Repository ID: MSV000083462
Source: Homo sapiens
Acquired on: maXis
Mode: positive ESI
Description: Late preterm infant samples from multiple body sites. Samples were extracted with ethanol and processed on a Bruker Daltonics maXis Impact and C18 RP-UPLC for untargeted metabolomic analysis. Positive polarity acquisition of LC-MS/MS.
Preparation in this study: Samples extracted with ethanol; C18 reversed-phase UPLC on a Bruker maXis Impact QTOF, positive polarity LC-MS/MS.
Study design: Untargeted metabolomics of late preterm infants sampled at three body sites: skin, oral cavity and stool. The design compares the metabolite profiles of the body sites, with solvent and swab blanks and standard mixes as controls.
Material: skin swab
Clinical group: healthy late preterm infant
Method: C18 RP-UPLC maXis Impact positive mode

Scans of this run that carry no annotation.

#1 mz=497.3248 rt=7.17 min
89.061; 44 / 121.062; 11 / 133.088; 51 / 144.081; 11 / 177.115; 36 / 207.057; 10 / 241.216; 15 / 251.080; 14 / 277.103; 17 / 331.179; 12 / 333.195; 11 / 377.217; 11 / 472.303; 12 / 494.315; 149 / 494.816; 104 / 495.313; 69 / 495.814; 17 / 497.323; 999.

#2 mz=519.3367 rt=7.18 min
89.063; 34 / 133.088; 44 / 516.326; 126 / 516.831; 52 / 517.375; 729 / 519.337; 999.

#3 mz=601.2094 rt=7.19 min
89.061; 12 / 121.066; 10 / 133.088; 32 / 149.062; 12 / 177.115; 11 / 233.081; 185 / 234.085; 27 / 261.109; 13 / 365.139; 24 / 381.099; 261 / 382.101; 50 / 479.172; 137 / 480.173; 37 / 599.361; 22 / 601.209; 999.

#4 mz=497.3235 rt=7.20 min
89.061; 31 / 102.069; 17 / 124.081; 9 / 133.089; 55 / 177.115; 19 / 241.220; 11 / 251.074; 10 / 277.098; 11 / 296.196; 10 / 319.137; 10 / 333.194; 9 / 365.152; 10 / 472.297; 18 / 494.312; 152 / 494.817; 110 / 495.289; 43 / 495.322; 49 / 497.323; 999.

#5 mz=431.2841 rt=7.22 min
133.088; 58 / 251.084; 59 / 277.097; 44 / 406.761; 44 / 428.277; 299 / 428.778; 238 / 429.323; 999 / 431.284; 445.

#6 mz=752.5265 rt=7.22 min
749.452; 16 / 749.504; 23 / 750.502; 15 / 752.528; 999.

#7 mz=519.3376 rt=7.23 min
89.061; 41 / 133.088; 42 / 144.080; 17 / 177.112; 29 / 516.329; 112 / 516.833; 90 / 517.374; 405 / 517.835; 20 / 519.337; 999.

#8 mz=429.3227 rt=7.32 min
89.061; 14 / 133.090; 12 / 233.072; 11 / 251.083; 7 / 274.180; 6 / 277.101; 9 / 406.260; 12 / 406.763; 7 / 429.323; 999.

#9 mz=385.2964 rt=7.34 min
133.092; 8 / 161.070; 10 / 163.030; 14 / 189.048; 7 / 205.093; 15 / 207.057; 29 / 233.070; 19 / 249.118; 7 / 251.084; 34 / 252.168; 12 / 275.195; 8 / 277.099; 32 / 321.126; 12 / 340.222; 9 / 362.240; 13 / 362.737; 16 / 365.151; 9 / 385.297; 999.

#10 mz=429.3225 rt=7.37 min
89.062; 19 / 102.070; 16 / 127.114; 11 / 133.089; 26 / 205.096; 15 / 207.054; 22 / 233.066; 22 / 251.080; 44 / 274.184; 16 / 277.101; 23 / 321.124; 11 / 393.358; 11 / 406.263; 17 / 406.758; 11 / 427.309; 15 / 429.322; 999.

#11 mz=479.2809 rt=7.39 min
89.062; 78 / 133.089; 136 / 137.002; 428 / 147.024; 40 / 177.116; 44 / 191.013; 169 / 193.066; 55 / 200.997; 99 / 219.008; 999 / 220.011; 99 / 237.020; 97 / 275.070; 59 / 283.177; 49 / 293.082; 92 / 349.141; 64 / 477.321; 66.

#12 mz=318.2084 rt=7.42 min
89.024; 77 / 105.036; 170 / 149.062; 344 / 150.065; 321 / 161.068; 218 / 163.029; 133 / 181.038; 170 / 183.080; 174 / 189.049; 80 / 205.096; 116 / 207.058; 318 / 225.069; 94 / 227.108; 92 / 233.073; 245 / 251.082; 305 / 277.099; 281 / 296.196; 108 / 318.208; 999.

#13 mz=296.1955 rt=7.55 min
119.007; 45 / 139.051; 61 / 145.022; 49 / 148.060; 61 / 161.067; 271 / 163.029; 123 / 181.040; 179 / 183.079; 324 / 189.028; 56 / 189.045; 63 / 205.096; 207 / 207.056; 414 / 225.072; 66 / 233.073; 192 / 234.074; 56 / 251.083; 444 / 277.097; 265 / 296.196; 999.

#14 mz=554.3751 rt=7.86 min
117.094; 15 / 133.087; 15 / 155.012; 16 / 389.260; 18 / 551.332; 15 / 551.372; 67 / 551.867; 15 / 552.367; 21 / 554.374; 999.

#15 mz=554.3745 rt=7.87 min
133.087; 24 / 337.104; 13 / 389.256; 14 / 551.372; 38 / 551.862; 17 / 552.361; 19 / 554.375; 999.

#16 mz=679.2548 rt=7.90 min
337.107; 406 / 338.110; 61 / 365.139; 999 / 366.143; 190 / 677.484; 594.

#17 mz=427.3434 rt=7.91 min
95.088; 44 / 151.080; 77 / 179.073; 127 / 180.992; 48 / 225.077; 73 / 381.323; 92 / 382.318; 42 / 411.365; 51 / 427.343; 999.

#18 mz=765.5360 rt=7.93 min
133.085; 10 / 307.261; 9 / 337.111; 60 / 338.114; 12 / 449.237; 12 / 449.307; 173 / 450.311; 47 / 451.271; 134 / 452.273; 33 / 453.270; 9 / 762.489; 12 / 763.478; 11 / 763.554; 11 / 765.537; 999.

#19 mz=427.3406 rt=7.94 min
149.061; 38 / 157.105; 36 / 175.115; 48 / 179.073; 57 / 197.086; 48 / 225.076; 39 / 273.225; 87 / 381.315; 268 / 382.323; 50 / 425.348; 45 / 427.339; 999.

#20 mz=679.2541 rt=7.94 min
337.108; 467 / 338.111; 71 / 365.139; 932 / 366.143; 225 / 367.143; 43 / 677.486; 999.

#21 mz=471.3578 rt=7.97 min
135.084; 318 / 135.118; 420 / 147.119; 461 / 161.134; 408 / 351.307; 391 / 369.329; 404 / 383.332; 448 / 411.330; 999 / 412.329; 363 / 453.337; 555 / 469.289; 363.

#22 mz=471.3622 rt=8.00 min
95.085; 75 / 109.101; 63 / 113.026; 99 / 161.133; 55 / 203.023; 115 / 381.322; 54 / 411.328; 66 / 471.367; 999.

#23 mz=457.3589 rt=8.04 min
95.084; 23 / 121.101; 17 / 135.117; 15 / 145.103; 15 / 149.063; 40 / 149.134; 14 / 161.102; 15 / 175.150; 15 / 215.146; 23 / 403.347; 17 / 421.350; 154 / 422.352; 53 / 437.345; 42 / 438.338; 32 / 439.362; 71 / 440.361; 15 / 455.353; 237 / 457.354; 999.

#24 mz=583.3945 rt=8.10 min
117.092; 20 / 125.097; 13 / 133.088; 14 / 337.105; 10 / 483.369; 18 / 558.013; 24 / 563.380; 14 / 580.384; 32 / 581.293; 11 / 581.354; 12 / 581.389; 17 / 583.395; 999.

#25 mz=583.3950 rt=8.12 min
143.108; 9 / 177.115; 9 / 313.208; 9 / 337.101; 12 / 447.296; 12 / 455.988; 9 / 483.382; 18 / 558.018; 24 / 567.448; 10 / 580.386; 25 / 580.891; 9 / 581.314; 10 / 581.362; 17 / 583.395; 999.

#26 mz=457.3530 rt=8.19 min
127.039; 45 / 149.061; 32 / 153.026; 23 / 171.031; 26 / 189.169; 16 / 199.027; 122 / 217.034; 14 / 423.329; 20 / 455.317; 14 / 457.353; 999.

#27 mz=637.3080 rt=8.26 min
147.119; 54 / 239.047; 49 / 325.201; 95 / 337.025; 266 / 337.106; 78 / 393.089; 372 / 394.091; 54 / 469.121; 59 / 525.186; 305 / 526.188; 89 / 581.245; 999 / 582.250; 332 / 583.242; 41 / 637.308; 369.

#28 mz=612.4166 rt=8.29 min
180.994; 21 / 269.135; 21 / 315.102; 35 / 389.172; 14 / 447.288; 13 / 609.340; 17 / 609.406; 39 / 610.424; 15 / 612.416; 999.

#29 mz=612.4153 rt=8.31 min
117.091; 12 / 179.070; 9 / 180.988; 18 / 255.158; 10 / 259.036; 10 / 269.137; 26 / 283.261; 22 / 315.099; 19 / 365.141; 13 / 389.165; 12 / 389.255; 9 / 417.245; 11 / 609.332; 27 / 609.395; 19 / 609.904; 11 / 610.335; 12 / 612.416; 999.

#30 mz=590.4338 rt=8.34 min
79.066; 59 / 87.044; 147 / 99.081; 137 / 108.089; 105 / 115.079; 94 / 117.091; 147 / 125.096; 62 / 157.123; 128 / 175.137; 114 / 209.055; 62 / 233.176; 92 / 379.208; 86 / 380.215; 67 / 397.229; 88 / 533.254; 61 / 587.413; 999 / 588.420; 444 / 590.437; 69.
